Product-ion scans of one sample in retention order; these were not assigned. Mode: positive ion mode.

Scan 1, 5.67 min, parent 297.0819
{"x": [284.0354,283.0367,281.0530,278.9924,268.9473,267.9857,267.0093,266.0083,265.0210,257.2371,250.9788,243.0434,234.2973,226.0474,225.0877,225.0417,214.9131,195.1365,158.9347,114.9277,109.1004,87.9307],
 "intensity": [469,847,837,643,714,521,551,479,541,469,531,531,1000,510,592,888,459,653,755,623,704,755]}

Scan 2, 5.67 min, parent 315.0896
{"x": [300.0635,299.0651,295.0280,281.0681,279.2348,266.8000,235.9219,234.0235,232.0026,231.0891,229.1049,227.0399,226.0463,225.0400,224.0612,223.0611,209.0145,208.0268,207.0315,196.9400,176.9430,149.0596],
 "intensity": [179,462,190,214,183,186,190,259,176,210,179,321,186,748,200,1000,238,179,217,193,214,297]}

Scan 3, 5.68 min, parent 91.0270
{"x": [88.0250,86.0987,84.0051,79.0164],
 "intensity": [1000,90,352,427]}

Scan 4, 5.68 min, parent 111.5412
{"x": [109.0340,101.0150,99.0171,98.9874,98.0187,97.0274,90.9669,88.0202],
 "intensity": [542,729,607,178,467,1000,262,280]}

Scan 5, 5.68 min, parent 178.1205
{"x": [168.9156,159.1227,132.0050,117.9436,116.0022,97.9912],
 "intensity": [214,186,1000,357,628,757]}

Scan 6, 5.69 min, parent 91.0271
{"x": [88.0235,79.5882,79.0199,78.7039],
 "intensity": [1000,111,965,403]}

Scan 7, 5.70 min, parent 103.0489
{"x": [100.0333,97.0300,88.0230,84.9588,79.0199],
 "intensity": [476,272,476,299,1000]}

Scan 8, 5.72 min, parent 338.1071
{"x": [336.3074,322.0439,316.9309,316.1846,314.1977,304.9259,298.0160,297.0799,293.8781,281.0211,277.1191,275.1437,265.1009,261.0480,247.1135,227.9777,217.8545,216.9722,211.0226,203.0626,160.9204,84.9569],
 "intensity": [539,494,428,505,615,539,725,582,1000,527,494,582,604,461,637,780,648,659,549,428,758,539]}

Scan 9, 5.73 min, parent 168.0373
{"x": [168.0355,162.9974,162.0047,151.0136,150.1330,143.9969,137.0401,127.9865,125.9884,107.0462,105.0666,84.9587,84.8726],
 "intensity": [441,390,875,279,515,632,191,375,1000,353,331,596,346]}

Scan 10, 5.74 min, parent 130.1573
{"x": [130.1566,119.0338,115.9633,102.0121,92.0295],
 "intensity": [900,1000,757,443,86]}

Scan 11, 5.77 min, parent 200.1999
{"x": [200.1978,197.0929,187.0001,183.0927,179.0163,177.0112,176.9716,175.9839,167.0266,159.9835,158.9768,154.9943,149.1164,137.9536,129.9503,117.0662,116.1111,91.0595,83.0837],
 "intensity": [1000,527,527,326,651,341,302,295,542,116,457,550,481,395,341,419,364,574,488]}

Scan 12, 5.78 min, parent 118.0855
{"x": [118.0858,113.9832],
 "intensity": [1000,185]}

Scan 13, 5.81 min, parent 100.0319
{"x": [98.0146,97.0259,96.9078,88.0223],
 "intensity": [484,1000,562,656]}

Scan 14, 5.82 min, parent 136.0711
{"x": [136.0719,124.5576,114.5123,98.0146],
 "intensity": [1000,46,461,523]}

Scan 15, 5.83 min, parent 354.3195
{"x": [354.3202,349.2960,349.2402,347.3704,333.2997,332.3097,331.3297,331.3037,329.1465,320.1066,315.1502,311.9154,307.9259,306.9012,303.2624,295.1100,292.0853,285.1286,258.9680,226.8178,188.0160,100.0623],
 "intensity": [699,589,507,438,616,644,658,753,671,534,1000,562,603,753,699,699,932,849,507,644,671,781]}

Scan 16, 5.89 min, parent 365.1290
{"x": [363.1838,345.2161,321.2053,317.1708,313.8798,309.1398,306.9801,305.1716,299.1453,297.0928,272.7839,271.2626,251.1069,244.0289,243.0889,226.9547,226.8739,225.1047,221.1436,215.1717,214.9880,192.0269],
 "intensity": [900,867,883,717,517,483,800,850,483,550,1000,817,817,534,650,684,817,1000,750,650,667,1000]}

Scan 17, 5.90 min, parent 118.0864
{"x": [118.0855,100.0263],
 "intensity": [1000,155]}

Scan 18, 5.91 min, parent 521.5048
{"x": [512.4468,507.9836,507.4913,498.5917,498.4960,485.1935,482.1201,468.7529,457.2001,438.8513,433.8145,416.1082,404.8755,401.9688,386.4778,374.3541,338.8604,336.9930,313.1977,257.9099,214.0335,209.9295],
 "intensity": [367,496,530,590,1000,427,444,513,316,461,342,504,419,453,385,615,342,385,342,496,402,461]}

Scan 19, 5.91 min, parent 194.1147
{"x": [194.1150,189.0420,188.0048,186.0474,177.0379,175.0334,173.0665,171.9855,170.9807,169.9788,169.9555,167.0628,159.0096,155.0044,153.9716,151.0722,142.0060,136.0760,135.0388,133.9740,131.0860,116.0041],
 "intensity": [1000,439,295,518,345,338,439,317,425,468,317,388,583,367,360,338,374,302,439,331,309,403]}

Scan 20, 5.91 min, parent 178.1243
{"x": [178.1231,162.0040,151.0918,138.0005,135.9717,130.9972,121.0770,115.9613],
 "intensity": [1000,200,244,249,284,244,267,271]}

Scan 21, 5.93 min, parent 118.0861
{"x": [118.0853,98.9854],
 "intensity": [1000,204]}

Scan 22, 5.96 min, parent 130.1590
{"x": [130.1576,113.0577,98.0146,81.0310],
 "intensity": [1000,569,328,543]}

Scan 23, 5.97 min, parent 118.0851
{"x": [118.0876,100.0243,91.0577,84.3934,77.2364],
 "intensity": [1000,177,98,205,44]}

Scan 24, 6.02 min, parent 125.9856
{"x": [123.0538,85.9604,84.9566],
 "intensity": [542,508,1000]}

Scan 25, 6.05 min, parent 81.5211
{"x": [79.0235],
 "intensity": [1000]}

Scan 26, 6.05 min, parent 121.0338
{"x": [121.0313,116.9977,112.9713,111.0379,110.0264,102.0365,97.0270,88.0211,84.9992,79.0023,78.9828],
 "intensity": [296,315,56,358,259,895,1000,796,74,414,481]}

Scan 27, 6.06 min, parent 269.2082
{"x": [269.2095,263.9595,248.0111,243.0491,242.7858,236.8996,229.0383,222.9421,215.1459,215.0818,177.0564,159.1199,130.9995,130.0592,113.9620,84.9459,83.0874],
 "intensity": [1000,159,117,151,120,101,179,170,168,187,170,117,159,115,156,98,196]}

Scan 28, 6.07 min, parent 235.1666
{"x": [235.1648,222.1444,212.9936,212.9680,212.8225,212.0170,194.9889,192.9457,191.1056,179.1054,170.9547,163.0735,159.1149,140.9987],
 "intensity": [1000,192,130,135,114,165,100,125,89,241,114,125,114,100]}

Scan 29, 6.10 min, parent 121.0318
{"x": [116.0017,115.0893,115.0062,107.0233,102.9720,98.0223,97.0284,88.0217,79.0179],
 "intensity": [836,411,1000,877,740,630,1000,356,863]}

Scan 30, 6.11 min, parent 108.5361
{"x": [107.0233,98.0184,97.0271,87.0046],
 "intensity": [1000,598,756,817]}

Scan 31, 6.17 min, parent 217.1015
{"x": [217.1007,212.9991,199.1242,197.0929,197.0147,194.9998,176.0999,157.1075,155.1106,155.0611,151.9774,136.0086,135.9807,105.0684],
 "intensity": [1000,313,398,415,491,229,636,127,280,441,347,339,51,398]}

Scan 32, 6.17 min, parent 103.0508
{"x": [103.0494,100.0376,92.0600,91.0311,88.0230,84.9622,79.0144],
 "intensity": [563,573,591,636,791,1000,563]}

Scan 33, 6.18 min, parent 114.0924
{"x": [114.0904,114.0489,113.9607,113.0723],
 "intensity": [1000,157,293,100]}

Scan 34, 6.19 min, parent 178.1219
{"x": [178.1243,168.0429,164.9904,143.0358,142.9763,136.0735,131.9795,119.0554,109.0959,107.0542],
 "intensity": [1000,311,203,358,330,80,236,217,61,307]}

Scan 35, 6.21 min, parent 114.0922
{"x": [114.0898,112.1549,111.5117,110.0262,102.5129,98.6652],
 "intensity": [1000,265,119,237,224,27]}

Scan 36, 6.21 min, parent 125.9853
{"x": [84.9574],
 "intensity": [1000]}

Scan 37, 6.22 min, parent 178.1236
{"x": [178.1236,175.0782,159.0072,149.0536,139.0417,119.0514,118.0644,115.9742],
 "intensity": [1000,421,315,332,303,332,332,320]}

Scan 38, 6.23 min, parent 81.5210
{"x": [79.5189,79.0188],
 "intensity": [1000,1000]}

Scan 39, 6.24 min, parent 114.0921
{"x": [114.0921,113.9578],
 "intensity": [1000,116]}

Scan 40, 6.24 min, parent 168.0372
{"x": [163.0024,162.0091,157.0305,151.9752,151.0551,151.0074,143.9996,128.9553,127.0011,125.9830,97.9930,85.1035,84.9624],
 "intensity": [288,246,298,230,262,162,335,424,288,304,298,361,1000]}

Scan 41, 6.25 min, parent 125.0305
{"x": [115.9354,115.0979,105.9321,102.9701,100.0341,84.9549],
 "intensity": [168,158,432,1000,569,316]}

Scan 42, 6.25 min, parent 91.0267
{"x": [88.0214,81.5237,81.0148,79.1770,79.0187],
 "intensity": [613,568,439,116,1000]}

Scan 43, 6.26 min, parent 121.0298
{"x": [116.9737,115.9975,108.0293,106.0365,100.0401,98.0086,97.0271,91.1278,90.8737],
 "intensity": [457,667,975,901,222,1000,963,481,198]}

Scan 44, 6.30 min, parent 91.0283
{"x": [88.0211,80.3204,77.2015],
 "intensity": [1000,93,404]}

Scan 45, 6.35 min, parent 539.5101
{"x": [520.0080,507.4879,503.3797,498.4978,492.8340,476.4455,465.4922,458.0680,442.9548,432.4950,431.0452,423.7219,399.2318,375.0470,369.0043,345.1913,292.9146,269.2112,226.1125,223.8991,151.0186,150.9649],
 "intensity": [466,569,388,1000,448,396,405,396,457,440,388,578,422,466,440,405,388,448,561,552,431,552]}

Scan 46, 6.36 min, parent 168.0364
{"x": [168.0393,162.0067,151.0161,149.0269,143.9887,140.0327,127.1087,125.9839,123.0824,120.9787,84.9643,84.0579],
 "intensity": [431,382,382,602,675,366,333,1000,415,496,569,528]}

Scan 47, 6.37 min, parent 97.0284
{"x": [97.0292,95.9240],
 "intensity": [1000,53]}

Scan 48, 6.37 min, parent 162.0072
{"x": [152.0463,144.0005,142.9433,142.0179,140.9940,140.0349,131.9318,84.9624],
 "intensity": [483,1000,403,335,309,342,148,295]}

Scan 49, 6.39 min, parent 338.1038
{"x": [336.3109,319.2991,314.9837,305.9193,297.0900,296.0117,295.7689,294.6793,288.1064,281.2242,277.1340,271.0569,261.0639,260.9965,253.9251,236.9240,236.1841,230.0171,212.9994,177.0220,129.1201],
 "intensity": [215,658,683,836,532,380,468,329,380,544,595,266,848,443,329,418,190,532,645,532,1000]}

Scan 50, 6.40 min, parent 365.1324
{"x": [365.1349,363.3072,363.2376,363.1997,359.2515,339.8087,327.3235,325.1154,305.2556,305.2069,284.8730,280.9363,275.1667,264.9228,251.0822,236.9026,221.1086,163.0811,162.0217,161.1347,136.0736,125.0240],
 "intensity": [1000,308,370,247,247,390,390,377,267,363,274,343,233,356,370,438,438,356,438,616,301,315]}

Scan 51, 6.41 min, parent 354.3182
{"x": [354.3195,335.0281,333.3030,332.3051,331.2921,331.2278,317.6913,316.8557,295.1907,291.0183,289.0750,281.9875,267.0522,243.2190,216.9541,212.8742,176.1868,164.1079,159.8123,117.0709,101.0386,97.0485],
 "intensity": [981,306,312,1000,306,586,306,452,306,293,287,287,280,280,529,338,382,382,357,388,357,427]}

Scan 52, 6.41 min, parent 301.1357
{"x": [301.1395,299.1143,296.7947,283.1705,276.9794,267.1562,242.8595,196.1338,162.9081],
 "intensity": [945,639,208,528,1000,695,625,611,431]}

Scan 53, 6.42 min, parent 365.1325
{"x": [365.1312,363.1458,361.1144,361.0729,357.2453,341.2299,325.1935,316.1696,309.1397,304.9389,285.0569,283.1236,277.1415,275.1480,273.8881,244.9084,234.9235,195.1217,163.0731,158.9991,115.0786,109.1062],
 "intensity": [1000,316,368,331,338,669,390,287,287,434,265,382,471,404,323,412,279,323,500,463,368,404]}

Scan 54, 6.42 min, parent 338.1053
{"x": [338.1068,334.2208,331.2151,321.2408,317.2769,315.9646,311.1667,294.8493,283.1705,279.1232,279.0244,277.0720,272.8528,257.1245,253.9626,225.0778,217.0565,212.9931,198.8548,196.9755,107.0685,95.0826],
 "intensity": [1000,190,299,213,190,284,185,242,194,265,275,180,204,228,289,261,218,294,242,303,156,256]}

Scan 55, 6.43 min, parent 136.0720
{"x": [136.0733,126.0281,117.0747,109.0626],
 "intensity": [1000,340,481,167]}

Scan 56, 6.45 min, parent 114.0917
{"x": [114.0903,102.9922],
 "intensity": [1000,197]}

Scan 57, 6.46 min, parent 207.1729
{"x": [207.1765,161.9990,151.1144,137.0541,118.0017,84.9551],
 "intensity": [440,322,1000,315,327,274]}

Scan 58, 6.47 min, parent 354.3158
{"x": [335.1674,333.1941,332.3311,332.0883,331.2935,331.2448,331.2159,324.3311,323.2544,314.2048,313.2822,313.2189,312.8637,311.2939,309.1616,256.9818,254.8511,209.2188,187.0276,177.0062,139.0487,135.0808],
 "intensity": [421,482,412,333,1000,386,333,447,658,500,377,386,509,456,491,395,447,351,588,526,553,438]}

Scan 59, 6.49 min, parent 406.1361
{"x": [343.1920,340.2412,338.8859,337.0988,325.1046,323.9873,317.8232,299.0606,297.1174,297.0802,281.0476,268.1649,264.9325,226.0435,225.0416,224.0574,223.0635,208.0672,191.0067,169.0444,167.0511,149.0389],
 "intensity": [376,388,430,327,333,321,315,830,345,497,382,388,321,406,842,442,1000,327,376,358,861,418]}

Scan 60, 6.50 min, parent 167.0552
{"x": [167.0550,162.0065,151.9874,149.0534,143.9968,126.9898,125.9865,124.0877,107.9323,102.9682,84.9585],
 "intensity": [260,400,400,267,227,340,1000,293,293,313,320]}

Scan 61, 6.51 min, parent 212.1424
{"x": [212.1433,183.0175,177.0827,170.0890,140.0301,136.0666,135.9693,125.0639,98.9951,97.9870],
 "intensity": [1000,303,292,313,330,351,276,243,178,205]}

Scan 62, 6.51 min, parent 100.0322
{"x": [97.0252,88.0214],
 "intensity": [732,1000]}

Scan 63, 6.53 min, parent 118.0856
{"x": [118.0858,100.0184,99.8932],
 "intensity": [1000,47,108]}

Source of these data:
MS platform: maXis
Run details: run type: blank; method: C18 reverse phase, ESI positive, maXis Impact HD
Project: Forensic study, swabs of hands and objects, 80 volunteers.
